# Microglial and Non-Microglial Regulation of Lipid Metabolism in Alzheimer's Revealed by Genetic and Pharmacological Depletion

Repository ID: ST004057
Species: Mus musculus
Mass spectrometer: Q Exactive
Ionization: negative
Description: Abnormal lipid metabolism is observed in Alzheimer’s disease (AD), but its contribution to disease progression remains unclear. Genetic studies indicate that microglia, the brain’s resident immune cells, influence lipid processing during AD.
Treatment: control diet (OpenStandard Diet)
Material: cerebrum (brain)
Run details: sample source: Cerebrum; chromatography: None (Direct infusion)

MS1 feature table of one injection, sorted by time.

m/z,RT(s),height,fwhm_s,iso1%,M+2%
861.892,122,3.8e4,3,-,-
876.931,122,3.7e4,3,-,-
883.924,122,3.7e4,6,-,-
642.448,122,3.5e4,3,-,-
783.930,122,3.3e4,10,-,-
933.920,122,3.2e4,4,-,-
825.434,122,3.0e4,8,-,-
922.919,122,2.3e4,10,-,-
954.839,122,2.3e4,4,-,-
745.904,122,2.2e4,4,-,-
710.945,122,1.7e4,5,-,-
910.891,122,1.7e4,5,-,-
621.450,122,1.6e4,4,-,-
588.954,122,1.5e4,7,-,-
710.970,122,1.3e4,4,-,-
674.941,123,5.5e4,4,-,-
750.934,123,5.2e4,3,-,-
601.950,123,4.2e4,3,-,-
892.425,123,4.1e4,8,-,-
828.897,123,4.0e4,4,-,-
595.914,123,3.7e4,13,-,-
976.926,123,3.5e4,3,-,-
900.923,123,3.4e4,4,-,-
994.882,123,3.2e4,13,-,-
840.933,123,3.1e4,3,-,-
678.463,123,2.2e4,5,-,-
927.885,123,2.2e4,3,-,-
651.947,123,2.0e4,4,-,-
740.009,123,1.9e4,4,-,-
622.956,123,1.9e4,6,-,-
843.933,123,1.9e4,9,-,-
822.524,123,1.7e4,3,-,-
783.435,123,1.4e4,4,-,-
586.322,123,1.4e4,3,-,-
960.426,124,1.4e4,7,-,-
659.548,127,2.3e4,2,-,-
840.563,129,5.8e4,7,-,-
866.502,129,5.0e4,18,-,-
922.919,129,3.4e4,7,-,-
723.476,129,3.3e4,9,-,-
784.986,129,3.0e4,8,-,-
821.543,129,2.9e4,9,-,-
710.945,129,2.7e4,9,-,-
983.811,129,2.7e4,3,-,-
861.231,129,2.6e4,4,-,-
938.831,129,2.5e4,5,-,-
582.516,129,1.8e4,4,-,-
667.942,129,7.8e4,17,-,-
700.938,129,7.6e4,6,-,-
856.928,129,7.3e4,9,-,-
784.547,129,7.2e4,7,67,-
678.906,129,6.9e4,6,-,-
650.941,129,6.6e4,14,-,-
735.476,129,6.6e4,3,77,-
724.484,129,6.5e4,8,99,-
944.885,129,6.0e4,6,-,-
659.450,129,5.7e4,8,-,-
576.447,129,5.5e4,9,-,-
734.939,129,5.4e4,4,-,-
780.948,129,5.1e4,7,-,-
875.430,129,4.9e4,7,-,-
994.881,129,4.9e4,7,-,-
559.455,129,4.8e4,9,-,-
575.466,129,4.8e4,9,-,-
817.933,129,4.7e4,8,-,-
933.921,129,4.4e4,7,-,-
768.955,129,4.3e4,9,-,-
700.537,129,4.2e4,6,-,-
760.485,129,3.8e4,7,129,-
661.905,129,3.6e4,9,-,-
861.547,129,3.3e4,4,248,-
836.576,129,2.9e4,14,-,-
852.574,129,2.8e4,8,-,-
877.893,129,2.6e4,15,-,-
688.947,129,2.6e4,8,-,-
846.526,129,2.5e4,8,-,-
618.447,129,2.2e4,2,-,-
577.453,130,7.7e4,6,-,-
756.934,130,6.0e4,9,62,-
609.452,130,6.0e4,6,-,-
627.450,130,5.5e4,7,-,-
642.448,130,4.8e4,9,-,-
868.948,130,4.8e4,6,-,-
936.935,130,4.7e4,9,-,-
917.926,130,3.7e4,16,-,-
663.949,130,3.5e4,7,-,-
585.487,130,2.8e4,4,-,-
854.495,130,2.8e4,9,-,-
892.531,130,2.3e4,6,-,-
761.491,130,7.8e4,5,93,-
750.542,130,7.7e4,4,60,-
942.422,130,7.5e4,5,-,-
750.934,130,7.5e4,8,-,-
721.336,130,7.4e4,7,38,-
943.538,130,7.4e4,6,59,-
567.534,130,7.4e4,7,-,-
863.563,130,7.3e4,7,52,-
968.942,130,7.3e4,3,-,-
907.925,130,7.3e4,4,-,-
769.500,130,7.1e4,4,48,-
626.443,130,7.0e4,7,-,-
956.921,130,6.9e4,5,-,-
857.928,130,6.9e4,9,-,-
717.939,130,6.8e4,17,-,-
680.955,130,6.8e4,7,-,-
975.422,130,6.7e4,4,-,-
628.909,130,6.6e4,6,-,-
813.732,130,6.5e4,7,-,-
565.518,130,6.5e4,8,-,-
747.477,130,6.4e4,6,76,-
990.922,130,6.4e4,6,-,-
692.445,130,6.4e4,5,-,-
773.530,130,6.3e4,5,44,-
767.936,130,6.3e4,9,-,-
808.512,130,6.2e4,8,64,-
811.896,130,6.1e4,7,-,-
728.903,130,6.1e4,6,-,-
925.426,130,6.1e4,5,-,-
614.463,130,6.0e4,6,-,-
581.513,130,6.0e4,5,-,-
718.464,130,6.0e4,3,48,-
862.605,130,5.9e4,5,63,-
806.496,130,5.9e4,4,48,-
892.426,130,5.9e4,7,-,-
643.382,130,5.8e4,7,-,-
917.487,130,5.8e4,3,-,-
772.526,130,5.8e4,6,-,-
850.928,130,5.7e4,7,-,-
807.931,130,5.7e4,6,-,-
833.928,130,5.7e4,5,-,-
801.403,130,5.6e4,7,44,-
797.531,130,5.5e4,7,67,-
814.559,130,5.5e4,9,53,-
928.890,130,5.4e4,7,-,-
886.605,130,5.3e4,7,53,-
564.534,130,5.3e4,7,-,-
566.952,130,5.2e4,8,-,-
650.402,130,5.2e4,5,-,-
640.947,130,5.2e4,4,-,-
748.986,130,5.2e4,9,136,-
600.944,130,5.2e4,9,58,-
699.494,130,5.2e4,6,-,-
758.532,130,5.1e4,6,-,-
961.885,130,5.0e4,9,-,-
722.511,130,5.0e4,6,-,-
703.403,130,5.0e4,8,73,-
742.537,130,5.0e4,6,-,-
740.940,130,5.0e4,7,-,-
860.590,130,4.9e4,7,52,-
800.542,130,4.9e4,5,-,-
663.422,130,4.8e4,9,-,-
867.929,130,4.8e4,7,-,-
772.484,130,4.8e4,9,92,-
802.558,130,4.8e4,4,-,-
759.465,130,4.7e4,7,-,-
775.437,130,4.7e4,7,-,-
568.438,130,4.7e4,4,-,-
973.549,130,4.7e4,4,-,-
900.923,130,4.7e4,18,-,-
950.921,130,4.7e4,6,-,-
613.269,130,4.6e4,4,-,-
830.532,130,4.6e4,7,-,-
564.342,130,4.6e4,3,-,-
792.437,130,4.5e4,6,-,-
778.900,130,4.5e4,15,-,-
977.883,130,4.5e4,6,-,-
598.359,130,4.4e4,8,-,-
940.923,130,4.4e4,4,-,-
842.589,130,4.3e4,17,-,-
726.499,130,4.3e4,16,119,-
742.442,130,4.2e4,17,-,-
595.914,130,4.2e4,9,-,-
782.432,130,4.1e4,7,-,-
607.471,130,4.1e4,4,-,-
870.944,130,4.1e4,9,-,-
913.528,130,4.1e4,6,-,-
812.443,130,4.0e4,7,-,-
566.522,130,4.0e4,3,-,-
794.546,130,4.0e4,7,-,-
578.913,130,4.0e4,7,-,-
788.941,130,3.9e4,8,-,-
789.476,130,3.9e4,3,-,-
764.523,130,3.8e4,4,-,-
574.956,130,3.8e4,9,-,-
625.446,130,3.7e4,4,98,-
916.919,130,3.7e4,6,-,-
958.423,130,3.7e4,19,-,-
770.951,130,3.7e4,25,-,-
577.261,130,3.6e4,3,-,-
721.500,130,3.6e4,8,-,-
728.557,130,3.4e4,5,-,-
908.427,130,3.4e4,4,-,-
709.368,130,3.3e4,5,-,-
587.503,130,3.3e4,20,-,-
730.546,130,3.3e4,7,-,-
892.616,130,3.3e4,4,-,-
796.510,130,3.2e4,9,-,-
812.578,130,3.1e4,12,-,-
557.309,130,2.9e4,5,-,-
605.456,130,2.9e4,5,-,-
